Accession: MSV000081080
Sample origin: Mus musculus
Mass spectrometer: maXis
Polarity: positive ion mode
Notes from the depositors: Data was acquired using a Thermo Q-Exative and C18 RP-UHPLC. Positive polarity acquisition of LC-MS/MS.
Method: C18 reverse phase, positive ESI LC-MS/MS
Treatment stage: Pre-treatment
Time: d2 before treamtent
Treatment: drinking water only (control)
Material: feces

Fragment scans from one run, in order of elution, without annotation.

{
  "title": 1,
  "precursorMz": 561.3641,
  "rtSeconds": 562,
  "peaks": [[561.363, 100], [157.118, 11], [389.243, 8], [447.283, 8], [535.330, 6], [175.128, 6], [419.257, 6], [438.279, 5], [553.481, 5], [425.189, 5], [559.367, 5], [108.083, 5], [448.295, 5], [302.144, 5], [506.329, 5], [470.783, 4], [87.044, 4], [115.070, 4], [487.303, 4], [166.087, 4], [247.130, 4], [249.118, 4], [527.304, 4], [408.766, 4]]
}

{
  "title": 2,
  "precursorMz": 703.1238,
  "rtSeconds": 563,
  "peaks": [[703.124, 100], [133.085, 3], [700.431, 3], [233.170, 2], [117.088, 2], [115.076, 2], [99.078, 2], [700.769, 2], [439.273, 2], [338.201, 2], [433.276, 2], [461.286, 1], [609.380, 1], [700.095, 1], [527.310, 1], [333.184, 1], [175.132, 1], [695.446, 1], [177.110, 1], [329.194, 1], [468.290, 1], [432.260, 1], [701.104, 1], [551.330, 1], [449.264, 1], [195.109, 1], [649.426, 1], [654.758, 1]]
}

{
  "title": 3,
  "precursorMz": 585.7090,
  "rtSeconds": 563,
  "peaks": [[585.710, 100], [87.042, 9], [389.247, 7], [259.115, 6], [371.241, 6], [375.194, 6], [567.032, 5], [505.334, 5], [582.162, 5], [313.193, 5], [561.702, 5], [429.284, 5], [491.279, 4], [535.309, 4], [433.243, 4], [425.259, 4], [415.223, 4], [349.187, 4], [331.209, 4], [103.038, 4], [359.200, 4], [379.247, 4], [566.032, 4], [161.081, 4], [99.082, 3]]
}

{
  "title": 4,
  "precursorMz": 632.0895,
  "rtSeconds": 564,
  "peaks": [[117.090, 100], [447.292, 87], [305.153, 84], [421.235, 75], [563.372, 72], [425.258, 71], [630.070, 64], [610.395, 63], [505.329, 59], [133.082, 58], [483.301, 57], [454.279, 53], [629.403, 53], [483.798, 52], [448.288, 50], [389.248, 49], [313.198, 49], [496.310, 46], [396.742, 45], [144.074, 44], [621.399, 43], [438.280, 43], [629.739, 43], [363.199, 43], [331.202, 42], [396.241, 40], [512.822, 40], [319.167, 40]]
}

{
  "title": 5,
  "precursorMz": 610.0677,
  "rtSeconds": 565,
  "peaks": [[610.066, 100], [389.246, 5], [313.199, 4], [607.378, 4], [449.267, 4], [377.211, 4], [505.332, 4], [115.076, 4], [447.285, 4], [607.707, 3], [493.297, 3], [99.078, 3], [391.229, 3], [331.202, 3], [533.331, 3], [371.238, 2], [87.043, 2], [108.085, 2], [460.794, 2], [117.092, 2], [215.144, 2], [419.256, 2], [351.214, 2], [144.076, 2], [446.262, 2], [177.110, 2], [101.094, 2], [608.049, 2]]
}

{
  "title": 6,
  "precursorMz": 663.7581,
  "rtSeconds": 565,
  "peaks": [[663.757, 100], [661.419, 9], [563.362, 8], [640.089, 7], [505.329, 6], [133.084, 6], [639.418, 5], [117.089, 5], [644.750, 5], [197.110, 5], [432.255, 5], [660.935, 5], [81.029, 5], [644.422, 4], [640.416, 4], [625.400, 4], [419.256, 4], [644.089, 4], [661.947, 4], [610.073, 4], [158.125, 4], [621.413, 4], [639.752, 3], [180.085, 3], [504.323, 3], [99.079, 3], [661.167, 3], [175.131, 3]]
}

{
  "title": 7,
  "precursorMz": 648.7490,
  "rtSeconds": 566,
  "peaks": [[648.746, 100], [624.752, 12], [447.286, 9], [625.419, 8], [389.246, 6], [625.070, 6], [629.746, 6], [117.090, 5], [418.241, 5], [175.134, 5], [629.414, 5], [103.036, 5], [505.328, 5], [639.377, 4], [498.805, 4], [391.226, 4], [381.241, 4], [475.288, 4], [487.325, 4], [410.226, 4], [595.384, 4], [607.360, 3], [563.374, 3], [352.191, 3], [468.280, 3], [343.239, 3], [449.259, 3], [477.285, 3]]
}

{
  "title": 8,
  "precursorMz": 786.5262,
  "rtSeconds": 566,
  "peaks": [[786.526, 100], [766.154, 3], [117.087, 2], [563.365, 2], [115.073, 2], [447.283, 2], [766.491, 2], [732.456, 2], [621.406, 2], [389.246, 2], [505.324, 2], [506.336, 1], [157.120, 1], [766.816, 1], [679.445, 1], [175.131, 1], [233.170, 1], [738.493, 1], [313.197, 1], [99.077, 1], [215.143, 1], [767.514, 1], [477.265, 1], [732.132, 1], [727.135, 1], [371.235, 1], [767.154, 1], [87.043, 1]]
}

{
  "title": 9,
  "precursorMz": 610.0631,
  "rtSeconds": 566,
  "peaks": [[610.061, 100], [449.272, 4], [505.325, 3], [371.232, 3], [381.232, 2], [447.281, 2], [255.156, 2], [563.362, 2], [497.812, 2], [313.197, 2], [117.089, 2], [565.348, 2], [391.225, 2], [389.247, 2], [468.290, 2], [448.290, 1], [497.300, 1], [591.878, 1], [506.328, 1], [433.270, 1], [261.125, 1], [439.266, 1], [507.310, 1], [175.129, 1], [410.254, 1], [494.296, 1]]
}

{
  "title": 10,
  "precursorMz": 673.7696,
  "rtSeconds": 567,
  "peaks": [[673.769, 100], [672.173, 4], [671.076, 4], [671.923, 3], [347.196, 2], [671.753, 2], [117.089, 2], [405.242, 2], [670.741, 2], [133.084, 2], [565.334, 2], [671.405, 2], [651.422, 2], [453.282, 2], [115.073, 1], [395.242, 1], [387.224, 1], [389.242, 1], [410.249, 1], [191.128, 1], [490.305, 1], [305.150, 1], [563.380, 1], [445.267, 1], [521.316, 1], [375.226, 1]]
}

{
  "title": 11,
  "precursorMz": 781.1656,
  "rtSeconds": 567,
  "peaks": [[781.168, 100], [505.324, 9], [389.241, 9], [447.284, 8], [563.370, 7], [117.089, 6], [679.448, 5], [737.485, 5], [506.325, 5], [157.118, 5], [233.170, 4], [133.085, 4], [621.407, 4], [175.128, 4], [313.196, 4], [622.411, 4], [144.075, 4], [331.197, 3], [397.227, 3], [726.788, 3], [371.231, 3], [527.317, 3], [734.122, 3], [751.496, 2], [732.831, 2], [680.446, 2], [651.418, 2], [571.361, 2]]
}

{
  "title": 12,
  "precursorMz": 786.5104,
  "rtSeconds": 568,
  "peaks": [[786.511, 100], [563.357, 2], [389.237, 2], [447.276, 2], [505.317, 1], [621.400, 1], [766.475, 1], [117.087, 1], [175.128, 1], [331.198, 1], [766.140, 1], [448.281, 1], [186.116, 1], [679.439, 1], [233.167, 1], [313.186, 1], [622.397, 1], [680.437, 1], [506.319, 1], [737.476, 1], [766.809, 1], [390.243, 1]]
}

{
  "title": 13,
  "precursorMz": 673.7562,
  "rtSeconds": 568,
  "peaks": [[673.755, 100], [672.155, 3], [117.084, 2], [671.080, 2], [377.203, 2], [505.314, 2], [671.916, 2], [175.126, 2], [417.748, 1], [420.248, 1], [388.232, 1], [672.059, 1], [405.229, 1], [419.246, 1], [389.233, 1], [313.186, 1], [103.035, 1], [133.082, 1], [671.402, 1], [509.281, 1], [177.105, 1], [305.146, 1], [424.255, 1], [454.755, 1], [448.276, 1], [391.218, 1], [482.294, 1]]
}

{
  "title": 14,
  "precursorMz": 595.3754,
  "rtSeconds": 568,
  "peaks": [[595.374, 100], [389.239, 4], [388.223, 3], [117.087, 3], [505.314, 2], [447.273, 2], [157.116, 2], [175.125, 2], [507.291, 2], [371.228, 2], [417.252, 2], [563.352, 2], [405.227, 2], [233.170, 2], [593.022, 2], [446.266, 2], [331.201, 1], [475.289, 1], [549.346, 1], [579.350, 1], [108.082, 1], [388.740, 1], [133.083, 1], [409.251, 1], [395.241, 1], [445.261, 1], [333.185, 1]]
}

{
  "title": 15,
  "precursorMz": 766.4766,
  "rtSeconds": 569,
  "peaks": [[766.476, 100], [117.086, 5], [115.070, 5], [527.306, 3], [133.083, 3], [108.081, 3], [717.790, 2], [719.426, 2], [87.040, 2], [763.781, 2], [425.246, 2], [512.309, 2], [157.117, 2], [764.454, 2], [410.247, 2], [712.110, 2], [764.133, 2], [763.480, 2], [99.076, 2], [717.437, 2], [621.394, 2], [461.275, 2], [549.320, 2], [433.246, 2], [144.072, 2], [363.177, 2], [476.280, 2], [653.388, 2]]
}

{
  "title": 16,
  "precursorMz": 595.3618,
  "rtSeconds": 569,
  "peaks": [[595.361, 100], [117.084, 5], [389.226, 4], [563.340, 4], [505.303, 4], [447.268, 3], [463.261, 3], [579.342, 3], [99.074, 2], [521.300, 2], [434.216, 2], [87.039, 2], [313.185, 2], [388.221, 2], [565.335, 2], [233.162, 2], [450.250, 2], [402.220, 2], [431.243, 2], [433.209, 1], [409.243, 1], [405.221, 1], [591.040, 1], [592.630, 1], [133.078, 1], [549.324, 1], [177.102, 1], [342.203, 1]]
}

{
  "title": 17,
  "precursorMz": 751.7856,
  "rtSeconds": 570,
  "peaks": [[751.786, 100], [117.083, 2], [177.103, 2], [703.426, 2], [697.743, 2], [703.087, 2], [419.234, 2], [505.301, 2], [739.441, 2], [405.217, 2], [697.413, 2], [133.079, 2], [749.423, 2], [681.403, 2], [705.727, 1], [749.102, 1], [692.093, 1], [157.113, 1], [374.209, 1], [403.732, 1], [624.347, 1], [461.267, 1], [748.764, 1], [166.085, 1], [393.193, 1], [621.377, 1], [491.268, 1], [477.277, 1]]
}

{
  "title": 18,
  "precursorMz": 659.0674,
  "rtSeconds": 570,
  "peaks": [[659.067, 100], [389.229, 3], [447.265, 3], [637.373, 3], [117.083, 2], [639.374, 2], [387.214, 2], [144.066, 2], [89.053, 2], [233.161, 2], [593.351, 2], [435.232, 2], [579.332, 2], [432.240, 2], [449.246, 2], [347.185, 1], [563.344, 1], [656.383, 1], [417.242, 1], [657.040, 1], [419.235, 1], [453.265, 1], [395.221, 1], [351.201, 1], [433.249, 1], [108.084, 1]]
}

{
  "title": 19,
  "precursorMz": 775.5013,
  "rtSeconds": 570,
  "peaks": [[117.085, 100], [389.228, 85], [563.344, 81], [621.381, 78], [447.268, 77], [505.303, 76], [679.419, 65], [175.123, 60], [737.457, 52], [233.162, 42], [751.454, 39], [115.068, 37], [448.267, 34], [186.112, 30], [313.180, 30], [752.447, 30], [751.787, 28], [331.191, 28], [390.232, 27], [752.125, 27], [622.381, 27], [680.418, 27], [255.145, 26], [197.103, 24], [503.287, 23], [159.128, 20], [619.365, 20], [564.346, 19]]
}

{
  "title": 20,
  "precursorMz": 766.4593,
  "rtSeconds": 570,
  "peaks": [[766.460, 100], [117.084, 5], [175.121, 4], [585.331, 4], [133.079, 3], [233.163, 3], [722.419, 3], [115.067, 3], [712.431, 3], [108.078, 2], [186.112, 2], [712.081, 2], [673.744, 2], [719.744, 2], [404.218, 2], [549.816, 2], [719.404, 2], [157.114, 2], [477.251, 2], [713.085, 2], [389.238, 2], [433.244, 2], [737.107, 2], [764.130, 2], [448.237, 2], [447.260, 2], [711.446, 2], [763.779, 2]]
}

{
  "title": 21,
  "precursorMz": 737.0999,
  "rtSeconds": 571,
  "peaks": [[737.099, 100], [688.728, 3], [682.404, 2], [133.076, 1], [688.411, 1], [477.261, 1], [483.270, 1], [689.403, 1], [682.724, 1], [689.073, 1], [490.771, 1], [89.054, 1], [519.283, 1], [735.079, 1], [283.158, 1], [563.330, 1], [435.222, 1], [733.430, 1], [333.158, 1], [496.278, 1], [534.299, 1], [461.758, 1], [535.298, 1], [548.812, 1], [468.253, 1], [388.218, 1], [391.206, 1], [353.178, 1]]
}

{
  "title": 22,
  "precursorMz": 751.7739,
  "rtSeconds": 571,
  "peaks": [[751.774, 100], [697.728, 2], [117.081, 2], [527.304, 2], [748.752, 2], [166.077, 2], [177.098, 2], [698.072, 2], [703.070, 2], [144.066, 2], [749.430, 2], [727.391, 2], [349.163, 2], [704.735, 1], [447.252, 1], [411.212, 1], [505.286, 1], [483.273, 1], [188.091, 1], [593.341, 1], [344.186, 1], [417.235, 1], [115.067, 1], [157.111, 1], [440.239, 1], [433.235, 1], [437.206, 1], [541.807, 1]]
}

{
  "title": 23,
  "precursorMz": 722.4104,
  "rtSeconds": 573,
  "peaks": [[722.410, 100], [439.233, 2], [449.229, 2], [719.721, 2], [175.119, 2], [483.261, 2], [668.040, 2], [391.193, 2], [417.224, 1], [551.287, 1], [432.224, 1], [454.245, 1], [349.150, 1], [565.304, 1], [668.701, 1], [673.716, 1], [117.081, 1], [702.725, 1], [316.159, 1], [363.168, 1], [115.064, 1], [333.158, 1], [720.055, 1], [505.276, 1], [389.192, 1], [374.187, 1], [720.385, 1], [521.273, 1]]
}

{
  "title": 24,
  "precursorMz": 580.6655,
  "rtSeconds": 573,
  "peaks": [[580.665, 100], [447.248, 6], [419.226, 5], [505.289, 5], [99.074, 3], [401.220, 3], [371.216, 3], [390.220, 3], [540.293, 2], [511.796, 2], [331.175, 2], [347.181, 2], [389.220, 2], [477.257, 2], [563.320, 2], [115.067, 2], [159.120, 2], [520.403, 2], [395.215, 2]]
}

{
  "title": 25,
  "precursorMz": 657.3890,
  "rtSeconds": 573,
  "peaks": [[389.214, 100], [654.364, 85], [483.256, 72], [115.063, 52], [505.287, 48], [654.034, 48], [175.117, 47], [447.252, 46], [396.203, 44], [331.180, 42], [595.306, 41], [117.080, 40], [425.224, 39], [421.198, 36], [313.168, 35], [563.324, 34], [621.359, 33], [653.700, 33], [483.757, 31], [541.304, 31], [537.273, 30], [479.245, 29], [363.167, 28], [173.077, 28], [654.703, 27], [177.095, 27]]
}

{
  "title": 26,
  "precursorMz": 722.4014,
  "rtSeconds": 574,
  "peaks": [[722.401, 100], [133.070, 2], [454.232, 2], [115.062, 2], [637.347, 2], [432.216, 2], [117.078, 1], [425.219, 1], [461.234, 1], [668.024, 1], [535.287, 1], [674.041, 1], [403.205, 1], [677.376, 1], [720.132, 1], [720.050, 1], [89.048, 1], [719.389, 1], [405.207, 1], [388.197, 1], [668.699, 1], [391.193, 1], [447.225, 1], [491.264, 1], [463.238, 1], [653.329, 1], [682.366, 1], [498.244, 1]]
}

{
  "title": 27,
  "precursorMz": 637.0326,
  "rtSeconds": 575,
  "peaks": [[389.209, 100], [377.176, 84], [461.238, 79], [447.244, 74], [403.203, 74], [319.137, 66], [175.114, 65], [634.348, 62], [432.223, 57], [117.078, 56], [133.071, 49], [380.203, 47], [351.186, 44], [506.285, 43], [621.350, 43], [493.244, 43], [505.278, 43], [448.250, 41], [342.179, 39], [313.166, 39], [634.011, 39], [432.726, 38], [433.230, 38], [390.208, 37], [461.743, 37], [374.185, 34], [564.326, 34], [381.195, 34]]
}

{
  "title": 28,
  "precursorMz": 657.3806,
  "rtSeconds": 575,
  "peaks": [[654.023, 100], [654.361, 49], [653.690, 41], [447.243, 34], [175.115, 27], [621.355, 24], [454.234, 22], [389.206, 21], [654.701, 20], [505.276, 20], [545.301, 19], [367.183, 19], [448.243, 18], [563.314, 17], [512.276, 16], [186.104, 16], [338.161, 15], [117.078, 15], [445.232, 15], [595.299, 15], [380.208, 15], [409.229, 14], [614.671, 14], [653.349, 14], [483.251, 14], [233.149, 14], [446.233, 13], [177.091, 13]]
}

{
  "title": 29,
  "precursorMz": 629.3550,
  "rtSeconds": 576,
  "peaks": [[629.354, 100], [627.836, 3], [389.209, 2], [447.247, 2], [391.188, 2], [117.078, 2], [468.251, 2], [175.114, 2], [390.213, 2], [87.035, 2], [563.320, 2], [438.243, 2], [505.284, 2], [380.210, 1], [621.354, 1], [371.203, 1], [89.050, 1], [433.227, 1], [564.317, 1], [565.301, 1], [409.221, 1], [377.177, 1], [313.167, 1], [467.251, 1], [177.093, 1], [475.758, 1], [449.228, 1], [435.213, 1]]
}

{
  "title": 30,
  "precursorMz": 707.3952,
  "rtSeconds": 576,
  "peaks": [[707.396, 100], [653.693, 2], [177.093, 1], [704.703, 1], [89.048, 1], [505.279, 1], [512.277, 1], [483.246, 1], [432.219, 1], [374.192, 1], [377.170, 1], [387.195, 1], [157.105, 1], [389.213, 1], [653.345, 1], [637.352, 1], [653.358, 1], [233.146, 1], [390.216, 1], [396.198, 1], [695.383, 1], [447.236, 1], [454.235, 1], [475.253, 1], [507.257, 1], [435.216, 1], [403.718, 1], [565.294, 1]]
}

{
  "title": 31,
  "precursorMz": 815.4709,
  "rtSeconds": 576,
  "peaks": [[815.475, 100], [563.316, 2], [117.078, 2], [447.246, 2], [389.214, 2], [771.432, 2], [505.283, 2], [679.388, 1], [175.117, 1], [506.281, 1], [737.422, 1], [233.151, 1], [761.079, 1], [186.104, 1], [621.348, 1], [622.358, 1], [387.189, 1], [680.384, 1], [115.062, 1], [795.466, 1], [707.719, 1], [761.418, 1], [564.316, 1], [769.410, 1], [813.428, 1], [87.035, 1], [786.115, 1], [331.174, 1]]
}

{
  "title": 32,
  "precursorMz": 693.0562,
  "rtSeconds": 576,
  "peaks": [[693.057, 100], [690.032, 3], [133.072, 3], [333.155, 2], [690.388, 2], [644.356, 2], [691.405, 2], [690.701, 2], [644.697, 2], [432.226, 2], [468.250, 2], [391.191, 2], [117.077, 2], [177.092, 2], [373.179, 1], [681.368, 1], [449.224, 1], [690.906, 1], [521.278, 1], [439.234, 1], [446.238, 1], [381.194, 1], [526.291, 1], [410.714, 1], [468.759, 1], [533.285, 1], [463.239, 1], [475.250, 1]]
}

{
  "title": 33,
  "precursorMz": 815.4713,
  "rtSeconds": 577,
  "peaks": [[815.472, 100], [447.245, 2], [505.279, 2], [389.211, 2], [117.077, 1], [771.093, 1], [621.351, 1], [563.316, 1], [313.164, 1], [679.389, 1], [738.426, 1], [331.170, 1], [175.116, 1], [737.420, 1], [186.104, 1], [795.457, 1], [771.418, 1], [233.148, 1], [770.757, 1], [564.319, 1], [115.062, 1], [680.382, 1], [506.281, 1], [87.035, 1]]
}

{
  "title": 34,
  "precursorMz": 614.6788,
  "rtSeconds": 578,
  "peaks": [[614.677, 100], [389.210, 4], [446.239, 4], [117.079, 3], [313.165, 2], [108.074, 2], [475.760, 2], [612.820, 2], [391.189, 2], [175.114, 2], [505.279, 2], [613.073, 2], [347.170, 2], [504.266, 2], [405.203, 2], [133.072, 2], [371.201, 2], [447.246, 2], [431.722, 2], [115.061, 1], [329.155, 1], [460.229, 1], [424.729, 1], [463.238, 1], [409.231, 1], [593.318, 1], [417.719, 1]]
}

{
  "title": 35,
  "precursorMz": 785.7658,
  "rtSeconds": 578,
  "peaks": [[785.767, 100], [556.296, 3], [490.252, 3], [188.086, 3], [737.404, 3], [166.073, 3], [175.110, 2], [731.725, 2], [433.208, 2], [739.395, 2], [144.060, 2], [177.095, 2], [396.201, 2], [483.229, 2], [736.735, 2], [726.068, 2], [731.403, 2], [338.153, 2], [197.097, 2], [738.716, 2], [377.179, 2], [783.741, 2], [732.072, 2], [481.215, 2], [233.147, 2], [636.339, 2], [491.248, 2], [738.075, 2]]
}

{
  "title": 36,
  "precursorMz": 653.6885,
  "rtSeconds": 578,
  "peaks": [[653.688, 100], [629.680, 9], [629.354, 6], [483.248, 5], [117.078, 5], [389.206, 4], [447.247, 4], [621.350, 4], [630.369, 3], [175.114, 3], [576.297, 3], [634.352, 3], [505.279, 3], [475.246, 3], [177.092, 3], [454.227, 3], [313.162, 3], [630.016, 3], [551.985, 3], [506.289, 2], [115.062, 2], [467.253, 2], [425.221, 2], [563.312, 2], [487.264, 2], [545.299, 2], [117.042, 2], [157.106, 2]]
}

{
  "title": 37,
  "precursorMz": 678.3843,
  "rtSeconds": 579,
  "peaks": [[678.383, 100], [477.253, 2], [675.366, 2], [115.063, 2], [375.194, 2], [675.872, 2], [175.116, 2], [675.613, 2], [675.687, 2], [366.694, 1], [490.263, 1], [377.178, 1], [505.285, 1], [447.244, 1], [117.079, 1], [108.073, 1], [664.608, 1], [475.237, 1], [483.254, 1], [255.130, 1], [489.265, 1], [461.233, 1], [391.188, 1], [676.368, 1], [133.072, 1], [424.215, 1], [479.235, 1], [419.217, 1]]
}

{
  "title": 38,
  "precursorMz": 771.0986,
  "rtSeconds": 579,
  "peaks": [[771.098, 100], [722.406, 3], [418.715, 2], [133.073, 2], [723.400, 2], [768.067, 2], [166.077, 2], [707.406, 2], [157.107, 2], [477.249, 2], [724.726, 2], [505.269, 2], [115.064, 2], [177.094, 2], [411.208, 2], [144.060, 2], [722.741, 2], [693.711, 2], [725.388, 1], [461.743, 1], [363.160, 1], [717.060, 1], [454.234, 1], [396.203, 1], [381.696, 1], [665.364, 1], [541.282, 1], [194.096, 1]]
}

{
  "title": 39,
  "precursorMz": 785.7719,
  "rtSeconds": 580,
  "peaks": [[785.773, 100], [731.731, 3], [144.061, 3], [440.726, 3], [737.081, 2], [732.069, 2], [133.074, 2], [388.210, 2], [739.410, 2], [410.217, 2], [769.406, 2], [694.074, 2], [465.227, 2], [693.065, 2], [742.099, 2], [403.206, 2], [491.266, 2], [741.406, 2], [157.107, 2], [483.256, 2], [177.102, 2], [629.849, 2], [737.424, 2], [578.296, 2], [737.755, 2], [469.231, 2], [173.077, 2], [117.081, 2]]
}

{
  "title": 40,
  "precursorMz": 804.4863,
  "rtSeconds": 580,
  "peaks": [[447.247, 100], [389.210, 92], [505.285, 79], [563.320, 75], [117.079, 71], [621.354, 63], [679.394, 61], [795.463, 51], [737.424, 47], [175.115, 46], [800.780, 43], [331.176, 43], [801.114, 42], [233.150, 40], [506.288, 32], [680.393, 31], [622.358, 29], [313.166, 27], [756.757, 27], [448.252, 25], [186.106, 25], [800.449, 24], [503.269, 24], [429.233, 22], [801.440, 22], [157.105, 22], [255.133, 21], [738.435, 20]]
}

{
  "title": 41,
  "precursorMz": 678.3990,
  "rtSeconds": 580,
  "peaks": [[678.399, 100], [447.257, 2], [653.360, 2], [454.243, 2], [117.082, 2], [133.076, 2], [313.179, 1], [523.267, 1], [461.255, 1], [676.129, 1], [629.696, 1], [115.068, 1], [675.385, 1], [675.881, 1], [675.625, 1], [579.333, 1], [676.399, 1], [349.154, 1], [676.624, 1], [676.042, 1], [511.270, 1], [563.334, 1], [377.185, 1], [87.037, 1], [483.267, 1], [425.234, 1], [363.167, 1], [675.697, 1]]
}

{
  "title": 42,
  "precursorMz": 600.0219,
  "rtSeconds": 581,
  "peaks": [[600.020, 100], [447.258, 3], [419.226, 2], [117.083, 2], [233.155, 2], [405.218, 2], [453.255, 2], [371.209, 2], [593.340, 2], [505.294, 2], [366.203, 2], [389.221, 2], [482.279, 1], [563.335, 1], [584.081, 1], [409.237, 1], [99.077, 1], [535.301, 1], [487.288, 1], [467.267, 1], [429.248, 1], [395.220, 1], [477.269, 1]]
}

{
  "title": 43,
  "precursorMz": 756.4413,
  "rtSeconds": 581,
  "peaks": [[756.442, 100], [708.076, 3], [305.136, 2], [753.429, 2], [707.746, 2], [739.430, 2], [417.227, 2], [681.375, 2], [707.402, 1], [497.269, 1], [419.226, 1], [708.422, 1], [727.387, 1], [89.052, 1], [703.069, 1], [133.075, 1], [349.156, 1], [754.447, 1], [476.255, 1], [352.193, 1], [255.138, 1], [115.066, 1], [393.179, 1], [490.270, 1], [396.216, 1], [504.280, 1], [692.730, 1], [469.757, 1]]
}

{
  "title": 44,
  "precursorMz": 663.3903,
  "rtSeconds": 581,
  "peaks": [[663.390, 100], [447.256, 4], [117.081, 3], [446.249, 3], [477.268, 2], [505.293, 2], [403.219, 2], [108.077, 2], [133.075, 2], [175.119, 2], [651.380, 2], [87.036, 2], [475.261, 2], [371.212, 2], [389.223, 2], [432.241, 2], [191.114, 2], [431.237, 2], [99.074, 2], [391.200, 2], [449.239, 2], [463.248, 2], [661.036, 2], [410.223, 2], [661.386, 2], [479.241, 2], [555.301, 1], [333.162, 1]]
}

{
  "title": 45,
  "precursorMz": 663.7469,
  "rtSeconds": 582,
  "peaks": [[663.745, 100], [519.310, 2], [389.235, 2], [419.243, 2], [447.276, 2], [505.311, 2], [108.079, 2], [117.086, 2], [403.226, 2], [99.076, 2], [175.127, 1], [233.165, 1], [432.247, 1], [435.235, 1], [313.186, 1], [344.199, 1], [545.347, 1], [424.249, 1], [493.272, 1], [421.217, 1], [446.263, 1], [482.290, 1], [468.273, 1], [593.362, 1]]
}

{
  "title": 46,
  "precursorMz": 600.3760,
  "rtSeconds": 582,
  "peaks": [[600.375, 100], [447.271, 3], [157.118, 3], [117.085, 3], [593.365, 2], [380.228, 2], [390.236, 2], [389.234, 2], [505.312, 2], [361.207, 2], [563.347, 2], [87.041, 1], [313.184, 1], [482.289, 1], [535.329, 1], [331.195, 1], [371.226, 1], [329.184, 1], [438.265, 1], [597.852, 1], [419.245, 1]]
}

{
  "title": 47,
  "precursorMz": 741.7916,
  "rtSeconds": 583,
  "peaks": [[741.792, 100], [693.424, 2], [175.126, 1], [692.751, 1], [453.264, 1], [133.079, 1], [651.396, 1], [89.057, 1], [740.091, 1], [117.085, 1], [570.331, 1], [374.214, 1], [177.106, 1], [233.162, 1], [711.430, 1], [461.770, 1], [738.135, 1], [697.409, 1], [439.760, 1], [432.245, 1], [738.767, 1], [99.075, 1], [349.167, 1], [504.295, 1], [425.238, 1], [221.128, 1], [439.258, 1], [151.076, 1]]
}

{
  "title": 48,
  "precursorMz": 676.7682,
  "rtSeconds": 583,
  "peaks": [[673.737, 100], [505.313, 93], [673.075, 88], [673.410, 85], [117.085, 82], [389.232, 81], [447.276, 59], [563.346, 55], [438.260, 49], [483.284, 46], [621.389, 46], [331.191, 44], [674.076, 43], [89.056, 43], [653.381, 42], [448.272, 41], [673.924, 40], [396.224, 40], [429.254, 40], [674.411, 39], [390.238, 39], [115.071, 39], [483.785, 36], [363.182, 36], [133.079, 35], [595.330, 34], [175.125, 33], [338.181, 32]]
}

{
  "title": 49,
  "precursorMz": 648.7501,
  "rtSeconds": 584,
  "peaks": [[648.748, 100], [505.320, 3], [563.351, 3], [435.243, 3], [389.239, 3], [361.215, 3], [447.283, 3], [157.120, 2], [117.087, 2], [482.294, 2], [449.261, 2], [631.393, 2], [255.155, 2], [535.322, 2], [551.329, 2], [331.209, 2], [175.128, 2], [381.221, 2], [631.894, 1], [108.082, 1], [482.797, 1], [133.080, 1], [333.180, 1], [375.220, 1], [419.249, 1], [395.742, 1], [380.229, 1], [433.262, 1]]
}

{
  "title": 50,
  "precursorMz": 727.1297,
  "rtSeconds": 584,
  "peaks": [[727.130, 100], [678.431, 3], [678.768, 3], [679.103, 2], [724.780, 2], [432.259, 2], [678.093, 2], [724.438, 2], [117.087, 2], [133.083, 2], [724.113, 2], [707.445, 2], [637.397, 2], [681.421, 2], [672.741, 2], [99.076, 1], [435.246, 1], [447.283, 1], [454.271, 1], [463.276, 1], [419.244, 1], [709.454, 1], [115.072, 1], [338.185, 1], [535.333, 1], [371.229, 1], [177.107, 1], [425.251, 1]]
}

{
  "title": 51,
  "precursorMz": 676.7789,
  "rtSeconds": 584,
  "peaks": [[673.425, 100], [673.755, 94], [673.083, 73], [117.087, 43], [313.185, 42], [389.241, 40], [505.315, 40], [447.280, 30], [396.227, 28], [674.092, 28], [621.399, 27], [367.213, 25], [115.072, 23], [363.185, 22], [563.359, 22], [479.272, 22], [653.390, 20], [331.201, 20], [674.422, 19], [603.392, 19], [133.081, 18], [425.254, 18], [429.278, 17], [380.232, 17], [483.289, 16], [371.232, 16], [448.287, 16], [144.071, 15]]
}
